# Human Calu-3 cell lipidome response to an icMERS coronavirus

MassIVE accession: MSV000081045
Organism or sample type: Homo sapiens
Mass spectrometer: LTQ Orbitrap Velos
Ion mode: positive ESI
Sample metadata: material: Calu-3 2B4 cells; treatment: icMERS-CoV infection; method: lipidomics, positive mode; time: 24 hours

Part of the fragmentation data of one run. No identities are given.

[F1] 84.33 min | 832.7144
815.6473, int 13; 814.8267, int 9; 797.6716, int 4; 773.5507, int 6; 747.7038, int 7; 577.4194, int 4; 503.1095, int 4; 429.1533, int 5; 356.1302, int 7; 355.0735, int 34;
280.9819, int 8; 183.9610, int 100

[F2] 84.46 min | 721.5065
705.5129, int 37; 704.6526, int 37; 703.7145, int 100; 703.0354, int 71; 686.8538, int 9; 685.5230, int 10; 681.0858, int 25; 679.6100, int 21; 677.0790, int 27; 663.3807, int 16;
662.4097, int 17; 661.6157, int 68; 660.8013, int 18; 647.5779, int 18; 639.4150, int 13; 637.3026, int 17; 631.3170, int 21; 616.8383, int 11; 615.2507, int 13; 613.4126, int 10;
601.5997, int 11; 598.5507, int 13; 595.3085, int 14; 591.7315, int 22; 589.5244, int 21; 563.5350, int 19; 539.5421, int 12; 527.3685, int 10; 489.4805, int 11; 463.4127, int 9;
421.4011, int 19; 409.4835, int 12; 393.3584, int 10; 331.3311, int 10; 271.0405, int 11; 183.9719, int 24

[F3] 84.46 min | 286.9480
177.0675, int 27; 104.9921, int 100

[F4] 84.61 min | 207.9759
207.9760, int 100; 191.0705, int 1; 190.1557, int 1; 190.1214, int 2; 168.8453, int 1; 166.0859, int 3; 151.1227, int 2; 148.0830, int 1; 143.9113, int 1

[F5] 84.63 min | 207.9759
192.9944, int 12; 191.0542, int 43; 190.2011, int 100; 180.1839, int 74; 166.9720, int 15; 165.0199, int 35; 163.1261, int 18; 162.1361, int 21; 152.1605, int 9; 151.0770, int 17;
150.0613, int 14; 148.1198, int 10; 138.8979, int 32; 135.0603, int 14; 128.1416, int 9; 123.1673, int 25; 116.0841, int 11; 112.0249, int 13; 111.0722, int 8; 108.9908, int 27;
84.1151, int 5

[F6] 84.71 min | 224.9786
208.1203, int 18; 207.1539, int 100; 197.0985, int 9; 189.1705, int 9; 184.0070, int 11; 183.2021, int 9; 182.0584, int 11; 168.1660, int 11; 167.0341, int 4; 166.1359, int 6;
165.1491, int 12; 151.0505, int 6; 137.0258, int 7; 125.0532, int 5; 123.0859, int 6; 105.1234, int 5

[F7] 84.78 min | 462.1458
445.8907, int 100; 421.3300, int 7; 405.2765, int 18; 404.3122, int 5; 403.3227, int 13; 381.2762, int 5

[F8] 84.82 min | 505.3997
497.5705, int 9; 496.9413, int 30; 488.5611, int 39; 487.5303, int 100; 478.1581, int 10; 470.5298, int 6; 469.6685, int 7; 463.4543, int 9; 461.4089, int 7; 460.4951, int 5;
447.3971, int 30; 445.3821, int 41; 444.7371, int 6; 431.4780, int 5; 423.1536, int 15; 421.0952, int 9; 420.3123, int 8; 417.4515, int 9; 377.9720, int 5; 363.3419, int 6;
345.2675, int 5; 320.1551, int 7; 311.2843, int 5; 307.1538, int 5; 291.2749, int 4

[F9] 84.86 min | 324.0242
307.2847, int 38; 306.2401, int 90; 289.3500, int 5; 288.3114, int 6; 283.2801, int 8; 282.1519, int 9; 279.0795, int 8; 278.2084, int 10; 267.0981, int 8; 266.0188, int 34;
265.0257, int 100; 264.0226, int 85; 262.1730, int 9; 249.1507, int 7; 243.1060, int 5; 239.2055, int 6; 221.2190, int 7; 206.2538, int 8; 196.8805, int 5; 194.1979, int 6;
181.1604, int 6; 179.9572, int 10; 178.9428, int 5; 178.1711, int 4; 168.2016, int 5; 164.0773, int 7

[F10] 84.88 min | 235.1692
218.1161, int 4; 217.2147, int 47; 193.9958, int 5; 192.9522, int 100; 189.1644, int 6; 180.0490, int 4; 179.1608, int 16; 177.1322, int 10; 175.0808, int 21; 137.1117, int 9

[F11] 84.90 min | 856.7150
839.8363, int 10; 838.7360, int 19; 827.4468, int 4; 814.0499, int 5; 798.7826, int 8; 797.7560, int 45; 796.6509, int 14; 795.6654, int 5; 771.8157, int 7; 770.8397, int 5;
769.5026, int 8; 750.0685, int 4; 726.6130, int 5; 600.6584, int 23; 599.6901, int 12; 578.7015, int 5; 574.5819, int 7; 183.9625, int 100

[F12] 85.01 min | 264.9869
264.9871, int 76; 224.9788, int 25; 223.9781, int 74; 222.9769, int 100; 221.9927, int 6

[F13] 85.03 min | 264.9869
247.2245, int 100; 223.1532, int 10; 219.1537, int 7; 209.1642, int 4; 207.1656, int 8; 205.1869, int 5; 177.1780, int 15; 163.1894, int 6; 137.1748, int 5; 135.1483, int 7;
123.0197, int 5; 97.1155, int 6; 81.0049, int 6

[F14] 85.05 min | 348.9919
341.2058, int 13; 332.2136, int 18; 331.1334, int 100; 314.2734, int 7; 313.2572, int 16; 307.1054, int 25; 306.3261, int 10; 305.2472, int 11; 292.1969, int 5; 291.1914, int 26;
289.1791, int 42; 285.9377, int 5; 284.1157, int 6; 275.3068, int 6; 273.2202, int 6; 267.0494, int 11; 263.3035, int 4; 261.2787, int 17; 247.1660, int 6; 231.2140, int 4;
223.2262, int 5; 222.2539, int 4; 209.0609, int 8; 183.0119, int 5; 179.0644, int 6; 166.9630, int 9; 163.0248, int 5; 151.1716, int 7; 137.0582, int 5; 113.0209, int 6;
109.0306, int 7; 89.0287, int 5

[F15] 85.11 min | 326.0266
318.3407, int 5; 309.2760, int 15; 308.2224, int 26; 307.3672, int 11; 290.2975, int 11; 268.0759, int 13; 267.0127, int 49; 266.0296, int 100; 265.1862, int 5; 250.9638, int 5;
243.9814, int 4

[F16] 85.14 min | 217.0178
202.0309, int 6; 199.1486, int 77; 189.1916, int 5; 182.0290, int 5; 181.1340, int 6; 175.0265, int 6; 173.0446, int 100; 167.1093, int 5; 159.0527, int 4; 158.0598, int 13;
157.1441, int 84; 155.1119, int 54; 140.0408, int 11; 135.1054, int 6; 113.0680, int 6; 111.0779, int 9

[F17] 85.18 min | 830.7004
812.8045, int 18; 787.6588, int 4; 771.5516, int 11; 689.7283, int 10; 647.3922, int 5; 183.9552, int 100

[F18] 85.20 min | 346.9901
330.2698, int 25; 329.2842, int 100; 328.2743, int 17; 319.2853, int 33; 312.3344, int 15; 311.3545, int 23; 306.0237, int 8; 305.0813, int 14; 301.2115, int 12; 300.3136, int 6;
288.9724, int 9; 287.1766, int 63; 275.1974, int 9; 273.2617, int 14; 269.2278, int 6; 262.1066, int 6; 261.0542, int 7; 259.1642, int 20; 245.0521, int 6; 239.1991, int 8;
237.1750, int 7; 236.2380, int 6; 228.9320, int 18; 211.1704, int 9; 207.2009, int 13; 203.8404, int 7; 195.1915, int 9; 189.0157, int 8; 186.9489, int 24; 174.9081, int 7;
138.0761, int 5; 137.0908, int 9; 123.1664, int 5; 111.1152, int 9; 95.0142, int 27; 83.0924, int 6

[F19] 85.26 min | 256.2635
256.2603, int 100; 240.2112, int 1; 239.1650, int 11; 238.2088, int 13; 237.2173, int 1; 221.1802, int 2; 215.1972, int 1; 214.2464, int 1; 213.2665, int 1; 211.2401, int 2;
210.2110, int 2; 202.1656, int 1; 197.2459, int 3; 196.1529, int 5; 194.0126, int 1; 186.0709, int 1; 184.1539, int 1; 180.1246, int 1; 175.1458, int 3; 154.0679, int 1;
151.1002, int 1; 144.0847, int 1; 142.1298, int 1; 139.0722, int 1; 137.1607, int 1; 122.9992, int 1; 103.0685, int 1; 102.0853, int 1

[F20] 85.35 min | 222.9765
207.0569, int 11; 206.1357, int 7; 205.1878, int 100; 181.9612, int 28; 181.0576, int 9; 179.0842, int 5; 177.1409, int 15; 164.0712, int 6; 162.9814, int 18; 153.1197, int 7;
151.1310, int 7; 149.0809, int 11; 147.1279, int 5; 135.0552, int 6

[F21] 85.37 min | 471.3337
462.8377, int 14; 456.1696, int 15; 454.2671, int 26; 453.4047, int 100; 437.4942, int 5; 435.3417, int 11; 429.0690, int 8; 428.0926, int 5; 413.3042, int 36; 412.3503, int 24;
411.1910, int 53; 397.3110, int 14; 388.9879, int 13; 387.1505, int 12; 386.2534, int 14; 383.4214, int 17; 373.1124, int 11; 371.1923, int 9; 367.3135, int 11; 360.0710, int 8;
359.3188, int 14; 356.3546, int 7; 345.2632, int 11; 339.2593, int 8; 331.2481, int 11; 329.3619, int 18; 309.1613, int 14; 299.2258, int 7; 288.7896, int 13; 287.0883, int 12;
271.3101, int 17; 253.2757, int 6; 238.1790, int 5; 209.0467, int 5; 195.1940, int 5; 191.2139, int 6

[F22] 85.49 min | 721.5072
712.8079, int 13; 712.1940, int 9; 705.6060, int 14; 704.7672, int 43; 703.7280, int 100; 702.5032, int 8; 689.5817, int 14; 680.0129, int 10; 677.4405, int 33; 663.6960, int 8;
662.2020, int 8; 661.4873, int 62; 647.5162, int 8; 645.6735, int 10; 639.1977, int 13; 637.2103, int 11; 636.2788, int 14; 633.6118, int 10; 632.9791, int 9; 621.4163, int 11;
609.4509, int 9; 595.6062, int 9; 588.5823, int 8; 581.1828, int 12; 566.4238, int 11; 563.4507, int 9; 527.0399, int 8; 511.4122, int 9; 507.3390, int 8; 492.6569, int 15;
484.3079, int 10; 450.2523, int 11; 437.0847, int 9; 327.1868, int 11; 290.9788, int 11; 183.9407, int 21

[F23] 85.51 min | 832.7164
815.6425, int 13; 814.9131, int 15; 773.6271, int 5; 772.8909, int 6; 594.7394, int 5; 503.0536, int 8; 429.1766, int 5; 356.1452, int 8; 355.1028, int 44; 298.7794, int 4;
281.0068, int 12; 267.0244, int 4; 183.9996, int 100

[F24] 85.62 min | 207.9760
207.9760, int 100; 191.1022, int 1; 190.1590, int 2; 190.1208, int 1; 187.2256, int 1; 166.1267, int 1; 166.0865, int 4; 148.1128, int 2; 136.9642, int 1; 98.0957, int 2

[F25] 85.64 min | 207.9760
180.1231, int 85; 171.9973, int 17; 166.9545, int 49; 166.0580, int 49; 165.1155, int 17; 163.9176, int 7; 162.1192, int 26; 152.0363, int 12; 151.1407, int 100; 150.1340, int 22;
148.0618, int 83; 146.9567, int 4; 134.0392, int 27; 126.0413, int 11; 124.0796, int 6; 116.0566, int 7; 83.0049, int 19; 55.9660, int 13

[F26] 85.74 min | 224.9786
209.0641, int 4; 208.1930, int 12; 207.2167, int 100; 197.1400, int 6; 183.9621, int 10; 183.0801, int 12; 182.1754, int 6; 179.1282, int 20; 169.1377, int 4; 168.2014, int 6;
167.0747, int 12; 165.1440, int 9; 151.0427, int 7; 139.0859, int 6; 137.0586, int 4; 123.0684, int 4

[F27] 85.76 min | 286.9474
177.0676, int 40; 104.9921, int 100

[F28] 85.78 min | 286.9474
269.2395, int 39; 268.2115, int 6; 251.2638, int 8; 246.0665, int 5; 245.1475, int 13; 244.1036, int 5; 243.2578, int 6; 231.2509, int 5; 228.9874, int 9; 225.1385, int 5;
204.9297, int 29; 199.0870, int 10; 189.0621, int 6; 184.1408, int 4; 177.1278, int 13; 169.1899, int 5; 163.1668, int 5; 154.9864, int 5; 104.9930, int 100; 91.0290, int 4

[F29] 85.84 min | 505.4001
497.5871, int 22; 496.7409, int 19; 488.5612, int 19; 487.5080, int 100; 478.3355, int 4; 469.4918, int 15; 463.4420, int 9; 461.4359, int 8; 448.2878, int 6; 447.4417, int 30;
446.2964, int 8; 445.2661, int 30; 433.2806, int 4; 431.8351, int 7; 424.1263, int 4; 423.1071, int 11; 420.3839, int 6; 417.3602, int 14; 392.3613, int 5; 351.3824, int 6;
333.2728, int 8; 321.3843, int 4; 319.2054, int 6; 283.0984, int 4; 281.0992, int 6; 248.1760, int 4

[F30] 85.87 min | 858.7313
841.5646, int 9; 840.5503, int 5; 798.9792, int 5; 771.5423, int 5; 184.0042, int 100

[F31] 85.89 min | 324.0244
307.2156, int 33; 306.2248, int 85; 296.3155, int 10; 288.1703, int 8; 282.1659, int 12; 281.2157, int 5; 278.2285, int 7; 268.2929, int 5; 267.0992, int 5; 266.0840, int 35;
264.9703, int 100; 264.0469, int 98; 263.1948, int 4; 262.2357, int 4; 250.1904, int 8; 243.1183, int 11; 239.0070, int 15; 235.1280, int 7; 225.1524, int 5; 205.1388, int 7;
180.9804, int 13; 180.0544, int 19; 179.0227, int 11; 160.0962, int 5; 139.0640, int 5

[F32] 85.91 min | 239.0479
222.1860, int 5; 197.0410, int 44; 196.1690, int 6; 196.0397, int 20; 195.0362, int 4; 182.1539, int 15; 180.9951, int 52; 180.0108, int 8; 179.0270, int 44; 163.9685, int 6;
162.0005, int 37; 156.0112, int 8; 139.9685, int 4; 138.9847, int 12; 138.0005, int 100; 117.9712, int 19; 116.9679, int 49

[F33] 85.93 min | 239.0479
222.1558, int 7; 221.2210, int 38; 203.1940, int 4; 197.0121, int 38; 196.0448, int 12; 195.1025, int 5; 193.1774, int 5; 182.1837, int 5; 181.1861, int 8; 179.0052, int 100;
165.0891, int 4; 138.1100, int 4; 133.0257, int 7

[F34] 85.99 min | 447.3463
431.0097, int 17; 429.3400, int 6; 307.1787, int 40; 289.1331, int 100; 288.3191, int 11; 148.9483, int 8; 141.0280, int 88; 99.0125, int 21; 85.0286, int 23

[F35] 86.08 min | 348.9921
340.6822, int 13; 334.1155, int 4; 332.1807, int 13; 331.2850, int 100; 330.2585, int 10; 317.2051, int 7; 307.1871, int 13; 305.1643, int 9; 304.2225, int 5; 303.2011, int 19;
293.3020, int 7; 291.1254, int 57; 289.1863, int 25; 277.2399, int 14; 273.0832, int 16; 266.9232, int 17; 261.1191, int 7; 251.2594, int 9; 238.1419, int 5; 223.1536, int 6;
209.0219, int 8; 205.1870, int 9; 195.1463, int 14; 189.0535, int 6; 188.1451, int 5; 187.0190, int 6; 179.0341, int 7; 157.0410, int 5; 151.1742, int 6; 145.1002, int 8;
123.1664, int 7; 70.9914, int 5

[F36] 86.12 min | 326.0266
266.9894, int 100; 266.0055, int 42; 224.9789, int 34

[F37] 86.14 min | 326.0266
309.1992, int 16; 308.2755, int 28; 307.3678, int 7; 280.2027, int 5; 269.1867, int 4; 268.0824, int 8; 267.0238, int 53; 266.0250, int 100; 265.2719, int 5; 252.2348, int 5;
183.0514, int 5

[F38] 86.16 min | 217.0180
200.2010, int 14; 199.0519, int 100; 175.0521, int 12; 173.0202, int 71; 158.8647, int 5; 157.9375, int 16; 157.0320, int 68; 155.0118, int 86; 132.9783, int 4; 128.9836, int 5;
114.0233, int 6; 111.0337, int 7; 62.9035, int 5; 59.0624, int 10

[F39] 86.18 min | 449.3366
441.4611, int 6; 433.2731, int 7; 432.3693, int 30; 431.4090, int 100; 413.4763, int 14; 408.2805, int 4; 406.1377, int 10; 403.4170, int 7; 392.2893, int 7; 391.4183, int 16;
389.2994, int 31; 387.0483, int 5; 367.1402, int 8; 364.0752, int 7; 347.3106, int 7; 343.3190, int 6; 335.3125, int 9; 317.3941, int 4; 309.1806, int 13; 308.2944, int 4;
291.2604, int 30; 290.2161, int 22; 289.3180, int 16; 288.2764, int 5; 249.2174, int 9; 223.1797, int 5; 178.9630, int 12; 143.0886, int 5; 142.1875, int 15; 141.0940, int 26;
100.1250, int 4

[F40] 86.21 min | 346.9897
345.2621, int 8; 330.3858, int 11; 329.3124, int 100; 328.4020, int 9; 320.0930, int 7; 307.1834, int 7; 305.1401, int 16; 304.0665, int 9; 303.1541, int 8; 293.2359, int 8;
291.2035, int 6; 289.0891, int 24; 287.9785, int 28; 287.1849, int 47; 286.2770, int 9; 285.3229, int 20; 275.1161, int 8; 265.0664, int 39; 264.1277, int 6; 262.9463, int 17;
261.8919, int 10; 259.1971, int 13; 245.2820, int 12; 239.2498, int 9; 230.1001, int 9; 219.2118, int 9; 203.2197, int 5; 189.0936, int 6; 187.0406, int 8; 161.0608, int 7;
155.0049, int 5; 151.1803, int 7; 149.0866, int 10; 139.1257, int 20; 123.0087, int 8; 109.0143, int 5
